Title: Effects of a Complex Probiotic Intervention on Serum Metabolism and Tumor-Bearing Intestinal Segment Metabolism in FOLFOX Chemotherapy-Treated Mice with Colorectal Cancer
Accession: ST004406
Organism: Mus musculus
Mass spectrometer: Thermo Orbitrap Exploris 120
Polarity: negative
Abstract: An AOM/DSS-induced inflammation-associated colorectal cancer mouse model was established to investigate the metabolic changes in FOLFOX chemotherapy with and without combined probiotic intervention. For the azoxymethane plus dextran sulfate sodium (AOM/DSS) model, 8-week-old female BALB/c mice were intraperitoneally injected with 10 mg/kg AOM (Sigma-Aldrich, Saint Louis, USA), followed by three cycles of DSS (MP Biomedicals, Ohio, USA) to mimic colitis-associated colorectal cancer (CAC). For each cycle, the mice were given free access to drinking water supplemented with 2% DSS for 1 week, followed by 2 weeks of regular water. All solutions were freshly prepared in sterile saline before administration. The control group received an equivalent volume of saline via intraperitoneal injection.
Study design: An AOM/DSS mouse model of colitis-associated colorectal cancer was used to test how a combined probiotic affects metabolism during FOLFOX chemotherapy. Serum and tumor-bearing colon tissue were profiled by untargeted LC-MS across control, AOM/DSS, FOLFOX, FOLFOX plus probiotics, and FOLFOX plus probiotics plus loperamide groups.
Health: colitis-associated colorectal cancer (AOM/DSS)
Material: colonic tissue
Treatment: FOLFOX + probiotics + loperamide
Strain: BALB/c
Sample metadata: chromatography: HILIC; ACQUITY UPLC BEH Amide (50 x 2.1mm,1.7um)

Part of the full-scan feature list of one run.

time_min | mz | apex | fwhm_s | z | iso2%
1.71 | 159.056 | 3.2e5 | 19 | - | -
1.71 | 142.050 | 3.0e5 | 5 | - | -
1.71 | 775.594 | 2.9e5 | 4 | 1 | -
1.71 | 819.538 | 2.6e5 | 5 | - | -
1.71 | 113.024 | 2.3e5 | 19 | - | -
1.71 | 325.067 | 2.2e5 | 5 | - | -
1.71 | 231.043 | 1.8e5 | 3 | - | -
1.71 | 294.039 | 1.4e5 | 3 | - | -
1.71 | 819.492 | 1.4e5 | 3 | 1 | -
1.71 | 152.071 | 1.4e5 | 10 | - | -
1.71 | 291.082 | 1.3e5 | 16 | - | -
1.71 | 291.054 | 1.2e5 | 21 | - | -
1.73 | 805.599 | 9.6e5 | 5 | 1 | 39
1.73 | 843.583 | 7.9e5 | 5 | 1 | -
1.73 | 366.134 | 7.3e5 | 8 | - | -
1.73 | 88.004 | 6.6e5 | 37 | - | -
1.73 | 735.519 | 6.1e5 | 5 | - | -
1.73 | 84.732 | 5.8e5 | 4 | - | -
1.73 | 178.050 | 5.7e5 | 5 | - | -
1.73 | 859.554 | 5.3e5 | 5 | 1 | -
1.73 | 846.558 | 4.2e5 | 5 | - | -
1.73 | 84.951 | 3.7e5 | 5 | - | -
1.73 | 875.574 | 3.1e5 | 5 | 1 | -
1.73 | 845.556 | 2.9e5 | 5 | - | -
1.73 | 798.575 | 2.8e5 | 5 | 1 | -
1.73 | 184.061 | 2.3e5 | 10 | - | -
1.73 | 616.469 | 2.3e5 | 3 | - | -
1.73 | 81.949 | 2.2e5 | 4 | - | -
1.73 | 835.511 | 2.1e5 | 4 | - | -
1.73 | 166.061 | 1.8e5 | 39 | - | -
1.73 | 789.572 | 1.8e5 | 3 | - | -
1.73 | 879.604 | 1.8e5 | 3 | - | -
1.73 | 294.178 | 1.7e5 | 41 | - | -
1.73 | 214.108 | 1.7e5 | 15 | - | -
1.73 | 840.550 | 1.5e5 | 4 | - | -
1.73 | 903.589 | 1.4e5 | 6 | - | -
1.73 | 882.591 | 1.4e5 | 3 | - | -
1.73 | 85.062 | 1.4e5 | 3 | - | -
1.73 | 124.040 | 1.4e5 | 10 | - | -
1.73 | 213.087 | 1.3e5 | 13 | - | -
